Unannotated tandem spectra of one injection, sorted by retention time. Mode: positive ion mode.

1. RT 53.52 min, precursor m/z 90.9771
**dominant (30-100%)** 73.085
**intermediate (5-30%)** 65.039 73.888

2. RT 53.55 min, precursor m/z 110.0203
**dominant (30-100%)** 77.999 87.004
**intermediate (5-30%)** 69.045
**minor (0-5%)** 72.937 90.948 96.010 110.020

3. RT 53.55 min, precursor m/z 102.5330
**dominant (30-100%)** 56.965 70.013 79.018
**intermediate (5-30%)** 59.061
**minor (0-5%)** 60.081 61.008 72.081 74.097 85.029 88.023

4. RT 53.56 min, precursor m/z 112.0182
**dominant (30-100%)** 89.002
**intermediate (5-30%)** 69.045 79.997 88.005 95.024 98.008 112.018
**minor (0-5%)** 56.965 70.029 70.066 77.013 84.081 94.040 101.011

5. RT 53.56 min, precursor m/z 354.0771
**dominant (30-100%)** 132.987 244.079 354.076
**intermediate (5-30%)** 62.982 64.978 72.081 104.008 104.993 146.019 172.034 216.023 226.068 336.065
**minor (0-5%)** 206.039

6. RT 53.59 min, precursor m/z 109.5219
**dominant (30-100%)** 77.999 87.004
**intermediate (5-30%)** 69.045
**minor (0-5%)** 68.994 72.938 82.065 86.007 90.948 96.010 98.014

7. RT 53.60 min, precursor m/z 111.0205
**dominant (30-100%)** 88.005
**intermediate (5-30%)** 78.999 97.010
**minor (0-5%)** 56.965 60.045 79.018 83.061 98.962 111.020

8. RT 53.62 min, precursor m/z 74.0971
**dominant (30-100%)** 56.050 74.097
**intermediate (5-30%)** 57.034
**minor (0-5%)** 57.045 57.071 70.066

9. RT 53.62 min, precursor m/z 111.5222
**dominant (30-100%)** 88.005 89.002
**intermediate (5-30%)** 56.965 78.999 79.997 95.024 97.010 98.007
**minor (0-5%)** 57.935 60.045 69.045 79.018

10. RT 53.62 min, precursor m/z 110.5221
**dominant (30-100%)** 87.004 88.005
**intermediate (5-30%)** 56.965 77.999 78.999 97.010
**minor (0-5%)** 60.045 69.045 72.938 79.018 83.061 93.045 96.010 99.014

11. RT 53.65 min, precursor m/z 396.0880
**dominant (30-100%)** 104.993 216.024 336.066 396.087
**intermediate (5-30%)** 62.982 104.008 132.987 144.039 172.034 268.079
**minor (0-5%)** 64.978 314.084 378.075

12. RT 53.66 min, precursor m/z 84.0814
**dominant (30-100%)** 84.081
**intermediate (5-30%)** 56.050
**minor (0-5%)** 55.055 57.054 67.055 69.058 82.066

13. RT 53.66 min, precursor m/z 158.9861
**dominant (30-100%)** 58.961 76.933 90.977 97.992 116.002 117.960
**intermediate (5-30%)** 56.965 94.944 115.047 134.012 135.970 136.008 139.018 158.986

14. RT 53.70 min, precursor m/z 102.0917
**dominant (30-100%)** 56.965 70.013 79.018
**intermediate (5-30%)** 61.008 88.023 102.092

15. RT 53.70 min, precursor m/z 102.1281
**dominant (30-100%)** 56.965 70.013 79.018
**intermediate (5-30%)** 88.024 102.128
**minor (0-5%)** 58.066 60.081 61.008 72.081 74.097

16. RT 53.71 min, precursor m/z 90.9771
**dominant (30-100%)** 73.085
**intermediate (5-30%)** 65.039 83.942

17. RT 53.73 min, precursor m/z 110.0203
**dominant (30-100%)** 77.999 87.004
**intermediate (5-30%)** 69.045
**minor (0-5%)** 68.994 72.938 90.948 96.010 110.020

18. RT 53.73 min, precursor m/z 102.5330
**dominant (30-100%)** 56.965 70.013 79.018
**intermediate (5-30%)** 59.061
**minor (0-5%)** 58.066 60.045 60.081 61.008 74.097 84.884 88.023

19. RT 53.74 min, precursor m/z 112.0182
**dominant (30-100%)** 89.002
**intermediate (5-30%)** 69.045 79.997 88.004 95.024 98.008 112.018
**minor (0-5%)** 56.965 68.008 70.066 94.040 95.060 101.011

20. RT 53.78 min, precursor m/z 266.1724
**dominant (30-100%)** 266.173
**intermediate (5-30%)** 56.965 64.978 243.090
**minor (0-5%)** 56.046 84.960 115.881 134.032 143.103 153.022

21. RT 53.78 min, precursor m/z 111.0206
**dominant (30-100%)** 88.005
**intermediate (5-30%)** 56.965 78.999 97.010
**minor (0-5%)** 60.045 79.018 87.005 111.020

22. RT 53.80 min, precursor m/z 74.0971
**dominant (30-100%)** 56.050 74.097
**intermediate (5-30%)** 57.034
**minor (0-5%)** 57.045 57.071 70.066

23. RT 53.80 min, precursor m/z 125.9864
**dominant (30-100%)** 84.960
**intermediate (5-30%)** 102.970 125.986
**minor (0-5%)** 56.965 68.050 84.045 85.076 109.076

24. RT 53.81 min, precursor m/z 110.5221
**dominant (30-100%)** 87.004 88.005
**intermediate (5-30%)** 56.965 69.045 77.999 78.999 79.018 97.010
**minor (0-5%)** 60.045 72.938 83.061 90.948 99.014

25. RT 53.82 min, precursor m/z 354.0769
**dominant (30-100%)** 132.987 244.079 354.076
**intermediate (5-30%)** 62.982 64.978 72.081 104.009 104.992 146.019 216.023 226.068 336.065
**minor (0-5%)** 144.039 172.034

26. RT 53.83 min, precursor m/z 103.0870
**dominant (30-100%)** 56.965 59.061
**intermediate (5-30%)** 58.961 70.013 79.018 80.016
**minor (0-5%)** 59.007 60.045 68.012 80.035 85.076 86.060 88.023 100.025

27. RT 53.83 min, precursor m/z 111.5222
**dominant (30-100%)** 88.005 89.002
**intermediate (5-30%)** 56.965 78.999 79.997 95.024 97.010 98.007
**minor (0-5%)** 60.045 68.008 69.045 70.066 79.018 83.061

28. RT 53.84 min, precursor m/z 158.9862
**dominant (30-100%)** 58.961 76.933 90.977 97.992 116.002 117.960
**intermediate (5-30%)** 56.965 94.944 115.047 117.997 134.013 135.970 136.008 158.986

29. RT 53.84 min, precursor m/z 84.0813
**dominant (30-100%)** 84.081
**intermediate (5-30%)** 56.050
**minor (0-5%)** 55.055 57.053 67.055 82.065

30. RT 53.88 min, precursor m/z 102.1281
**dominant (30-100%)** 56.965 70.013 79.018
**intermediate (5-30%)** 61.008 88.023 102.128

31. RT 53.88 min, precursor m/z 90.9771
**dominant (30-100%)** 73.085
**intermediate (5-30%)** 65.039

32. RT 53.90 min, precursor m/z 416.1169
**dominant (30-100%)** 250.000 338.084 398.105 416.115
**intermediate (5-30%)** 64.978 103.039 166.963 207.989 222.005 245.899 294.093 295.076 310.022 356.093

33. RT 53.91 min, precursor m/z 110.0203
**dominant (30-100%)** 77.999 87.004
**intermediate (5-30%)** 69.045
**minor (0-5%)** 72.937 96.010 99.014 110.020

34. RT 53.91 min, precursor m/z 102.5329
**dominant (30-100%)** 56.965 79.018
**intermediate (5-30%)** 59.061 70.013
**minor (0-5%)** 58.065 58.961 61.008 88.023

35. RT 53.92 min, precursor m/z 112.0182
**dominant (30-100%)** 89.002
**intermediate (5-30%)** 69.045 79.997 95.024 98.008 112.018
**minor (0-5%)** 56.965 70.066 84.081 88.005 94.040 95.061

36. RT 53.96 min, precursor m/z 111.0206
**dominant (30-100%)** 88.005
**intermediate (5-30%)** 56.965 78.999 79.018 97.010
**minor (0-5%)** 60.045 83.061 111.020

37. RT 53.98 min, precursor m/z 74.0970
**dominant (30-100%)** 56.050 74.097
**intermediate (5-30%)** 57.034
**minor (0-5%)** 57.045 57.071

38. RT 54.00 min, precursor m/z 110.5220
**dominant (30-100%)** 87.004 88.005
**intermediate (5-30%)** 56.965 69.045 77.999 78.999 79.018 97.010
**minor (0-5%)** 60.045 72.938 83.061 90.948

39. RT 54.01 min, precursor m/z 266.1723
**dominant (30-100%)** 266.172
**intermediate (5-30%)** 56.965 134.032
**minor (0-5%)** 64.978 225.046 225.078 243.055 243.089 261.100

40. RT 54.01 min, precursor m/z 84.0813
**dominant (30-100%)** 84.081
**intermediate (5-30%)** 56.050
**minor (0-5%)** 55.055 57.053 67.055 82.065

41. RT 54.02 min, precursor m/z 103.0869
**dominant (30-100%)** 56.965 59.061
**intermediate (5-30%)** 58.961 70.013 79.018 80.016
**minor (0-5%)** 59.007 60.045 69.882 71.011 80.035 85.076 86.060 91.028

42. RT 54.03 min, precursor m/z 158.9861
**dominant (30-100%)** 58.961 76.933 90.977 97.992 116.002 117.960
**intermediate (5-30%)** 56.965 94.944 115.047 117.997 134.012 135.970 136.008 158.986

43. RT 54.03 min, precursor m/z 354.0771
**dominant (30-100%)** 132.987 244.079 354.076
**intermediate (5-30%)** 62.982 104.008 104.993 146.019 216.024 226.068 336.066
**minor (0-5%)** 64.978 72.081 172.034 206.040

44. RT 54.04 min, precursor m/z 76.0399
**dominant (30-100%)** 58.066 59.037 76.040
**intermediate (5-30%)** 58.029

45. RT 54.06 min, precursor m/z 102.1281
**dominant (30-100%)** 56.965 70.013 79.018
**intermediate (5-30%)** 61.008 88.024 102.128
**minor (0-5%)** 60.045

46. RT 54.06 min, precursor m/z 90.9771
**dominant (30-100%)** 73.085
**intermediate (5-30%)** 65.039 66.046

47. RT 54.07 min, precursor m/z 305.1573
**dominant (30-100%)** 305.155
**intermediate (5-30%)** 64.978 113.059 168.935
**minor (0-5%)** 56.965 62.982 114.063 156.106 220.938 236.922

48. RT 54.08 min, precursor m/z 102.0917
**dominant (30-100%)** 56.965 70.013 79.018
**intermediate (5-30%)** 61.008 88.024 102.092

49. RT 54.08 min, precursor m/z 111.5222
**dominant (30-100%)** 88.005 89.002
**intermediate (5-30%)** 56.965 70.066 78.999 79.997 95.024 97.010 98.008
**minor (0-5%)** 60.045 69.045 79.018 83.061

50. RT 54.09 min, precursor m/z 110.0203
**dominant (30-100%)** 77.999 87.004
**intermediate (5-30%)** 69.045
**minor (0-5%)** 68.994 72.938 90.948 96.010 110.020

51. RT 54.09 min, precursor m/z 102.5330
**dominant (30-100%)** 56.965 70.013 79.018
**intermediate (5-30%)** 59.061 88.023
**minor (0-5%)** 58.066 60.082 61.008 74.097

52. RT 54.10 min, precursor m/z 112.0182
**dominant (30-100%)** 89.002
**intermediate (5-30%)** 69.045 79.997 95.024 98.008 112.018
**minor (0-5%)** 56.965 70.066 84.081 88.005 94.040 101.012

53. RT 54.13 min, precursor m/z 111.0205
**dominant (30-100%)** 88.005
**intermediate (5-30%)** 56.965 78.999 79.018 97.010
**minor (0-5%)** 60.045 83.061 111.020

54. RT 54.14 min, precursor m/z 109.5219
**dominant (30-100%)** 77.999 87.004
**intermediate (5-30%)** 69.045
**minor (0-5%)** 68.994 72.938 82.066 86.007 90.948 96.010 98.014

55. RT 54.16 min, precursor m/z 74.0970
**dominant (30-100%)** 56.050 74.097
**intermediate (5-30%)** 57.034
**minor (0-5%)** 57.045 57.071 70.066

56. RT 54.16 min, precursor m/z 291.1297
**dominant (30-100%)** 291.128
**minor (0-5%)** 56.965 59.911 62.982 64.978 105.023 108.012 182.968 183.035 185.050 261.082 262.088

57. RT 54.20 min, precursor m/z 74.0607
**dominant (30-100%)** 56.050 74.061
**intermediate (5-30%)** 57.034 57.045
**minor (0-5%)** 57.070 70.066

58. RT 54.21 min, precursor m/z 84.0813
**dominant (30-100%)** 84.081
**intermediate (5-30%)** 56.050
**minor (0-5%)** 55.055 57.054 67.055 82.066

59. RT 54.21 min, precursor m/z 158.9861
**dominant (30-100%)** 58.961 76.933 90.977 97.992 116.002 117.960
**intermediate (5-30%)** 56.965 94.944 115.047 134.013 135.970 136.008 139.018 158.986

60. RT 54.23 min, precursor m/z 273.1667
**dominant (30-100%)** 273.166
**intermediate (5-30%)** 64.978
**minor (0-5%)** 56.965 98.975 119.950 124.086

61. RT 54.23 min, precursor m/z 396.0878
**dominant (30-100%)** 104.993 216.024 336.066 396.087
**intermediate (5-30%)** 62.982 104.009 132.987 144.039 172.034 286.090
**minor (0-5%)** 290.062 314.083 318.055 378.076

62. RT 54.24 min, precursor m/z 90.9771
**dominant (30-100%)** 65.039 73.085
**intermediate (5-30%)** 67.056

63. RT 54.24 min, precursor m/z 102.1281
**dominant (30-100%)** 56.965 70.013 79.018
**intermediate (5-30%)** 61.008 88.024 102.128
**minor (0-5%)** 74.097

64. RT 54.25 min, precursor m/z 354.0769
**dominant (30-100%)** 132.987 244.079 354.076
**intermediate (5-30%)** 62.982 64.978 104.008 104.992 146.019 216.024 226.068 336.066
**minor (0-5%)** 72.081 144.039 172.034

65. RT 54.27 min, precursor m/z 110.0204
**dominant (30-100%)** 77.999 87.004
**intermediate (5-30%)** 69.045 110.020
**minor (0-5%)** 68.050 68.994 72.938 90.948 96.010

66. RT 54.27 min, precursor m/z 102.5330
**dominant (30-100%)** 56.965 70.013 79.018
**intermediate (5-30%)** 61.008 88.024
**minor (0-5%)** 59.061 60.081 72.081

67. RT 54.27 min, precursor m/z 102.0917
**dominant (30-100%)** 56.965 70.013 79.018
**intermediate (5-30%)** 61.008 88.023 102.092
**minor (0-5%)** 60.081

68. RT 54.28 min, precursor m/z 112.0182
**dominant (30-100%)** 89.002
**intermediate (5-30%)** 69.045 79.997 88.005 95.024 98.008 112.018
**minor (0-5%)** 56.965 70.066 84.081 94.040 101.011

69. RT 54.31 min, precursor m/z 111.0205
**dominant (30-100%)** 88.005
**intermediate (5-30%)** 56.965 78.999 79.018 97.010
**minor (0-5%)** 60.045 83.061 111.020

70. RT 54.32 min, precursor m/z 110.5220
**dominant (30-100%)** 87.004 88.005
**intermediate (5-30%)** 56.965 69.045 77.999 78.999 79.018 97.010
**minor (0-5%)** 60.045 72.938 83.061 90.948 96.009 99.014

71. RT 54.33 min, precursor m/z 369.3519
**dominant (30-100%)** 81.070 95.086 109.101 147.117 369.349
**intermediate (5-30%)** 55.055 67.055 83.086 93.070 105.070 107.086 133.101 135.117 161.132

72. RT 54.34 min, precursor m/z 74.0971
**dominant (30-100%)** 56.050 74.097
**intermediate (5-30%)** 57.034
**minor (0-5%)** 57.045 57.071 70.066

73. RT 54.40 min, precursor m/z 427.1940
**dominant (30-100%)** 427.193
**intermediate (5-30%)** 213.072 237.109 323.146
**minor (0-5%)** 64.978 109.025 130.986 195.061 235.062 265.861 299.108 384.036 394.930

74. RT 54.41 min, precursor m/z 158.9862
**dominant (30-100%)** 58.961 76.933 90.977 97.992 116.002 117.960
**intermediate (5-30%)** 76.929 94.944 115.047 117.998 134.012 135.970 136.008 158.986

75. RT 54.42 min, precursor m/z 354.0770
**dominant (30-100%)** 132.987 244.079 354.076
**intermediate (5-30%)** 62.982 104.008 104.993 146.019 216.025 226.068 336.066
**minor (0-5%)** 64.978 72.081 172.034 206.039

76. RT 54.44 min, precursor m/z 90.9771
**dominant (30-100%)** 73.085
**intermediate (5-30%)** 57.073 65.039 85.986 87.047

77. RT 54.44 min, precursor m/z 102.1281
**dominant (30-100%)** 56.965 70.013 79.018
**intermediate (5-30%)** 61.008 102.128
**minor (0-5%)** 88.023

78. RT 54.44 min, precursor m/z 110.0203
**dominant (30-100%)** 77.999 87.004
**intermediate (5-30%)** 69.045
**minor (0-5%)** 68.994 72.938 90.948 96.010 110.020

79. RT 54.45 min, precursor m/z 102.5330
**dominant (30-100%)** 56.965 79.018
**intermediate (5-30%)** 59.061 61.008 69.881 70.013
**minor (0-5%)** 60.081 88.023

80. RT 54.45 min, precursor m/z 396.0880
**dominant (30-100%)** 104.992 216.024 336.066 396.087
**intermediate (5-30%)** 62.982 104.009 132.987 144.039 172.034
**minor (0-5%)** 119.008 198.050 268.079 286.089

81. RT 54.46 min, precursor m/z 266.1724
**dominant (30-100%)** 266.172
**intermediate (5-30%)** 56.965 134.032 243.053
**minor (0-5%)** 64.978 76.992 136.062 162.162 238.177 243.090 263.029

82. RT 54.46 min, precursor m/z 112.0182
**dominant (30-100%)** 89.002
**intermediate (5-30%)** 69.045 79.997 88.005 95.024 98.008 112.018
**minor (0-5%)** 56.965 70.066 84.081 94.040 95.061 101.011

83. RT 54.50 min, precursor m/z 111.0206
**dominant (30-100%)** 88.005
**intermediate (5-30%)** 56.966 78.999 97.010
**minor (0-5%)** 60.045 79.018 98.961 111.020

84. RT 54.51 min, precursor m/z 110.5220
**dominant (30-100%)** 87.004 88.005
**intermediate (5-30%)** 69.045 77.999 78.999 79.018 97.010
**minor (0-5%)** 56.965 60.045 72.938 83.061 90.948 99.014

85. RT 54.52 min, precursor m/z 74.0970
**dominant (30-100%)** 56.050 74.097
**intermediate (5-30%)** 57.034
**minor (0-5%)** 57.045 57.071 70.066

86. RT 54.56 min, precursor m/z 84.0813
**dominant (30-100%)** 84.081
**intermediate (5-30%)** 56.050
**minor (0-5%)** 55.055 57.053 67.055 82.065

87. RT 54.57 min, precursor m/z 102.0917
**dominant (30-100%)** 56.965 70.013 79.018
**intermediate (5-30%)** 61.008 88.024 102.092

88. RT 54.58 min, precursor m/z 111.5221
**dominant (30-100%)** 88.005 89.002
**intermediate (5-30%)** 56.966 78.999 79.997 95.024 97.010 98.007
**minor (0-5%)** 57.935 60.045 69.045 70.066 79.018 83.061

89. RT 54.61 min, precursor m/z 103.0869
**dominant (30-100%)** 56.965 59.061
**intermediate (5-30%)** 58.961 70.013 79.018 80.016
**minor (0-5%)** 58.066 59.007 68.012 71.011 82.023 85.076 86.060 91.028

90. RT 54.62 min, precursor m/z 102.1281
**dominant (30-100%)** 56.965 70.013 79.018
**intermediate (5-30%)** 61.008 88.024 102.128
**minor (0-5%)** 74.097

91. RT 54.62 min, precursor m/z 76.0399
**dominant (30-100%)** 58.066 59.037 76.040
**intermediate (5-30%)** 58.029

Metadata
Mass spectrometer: Q Exactive Plus
Study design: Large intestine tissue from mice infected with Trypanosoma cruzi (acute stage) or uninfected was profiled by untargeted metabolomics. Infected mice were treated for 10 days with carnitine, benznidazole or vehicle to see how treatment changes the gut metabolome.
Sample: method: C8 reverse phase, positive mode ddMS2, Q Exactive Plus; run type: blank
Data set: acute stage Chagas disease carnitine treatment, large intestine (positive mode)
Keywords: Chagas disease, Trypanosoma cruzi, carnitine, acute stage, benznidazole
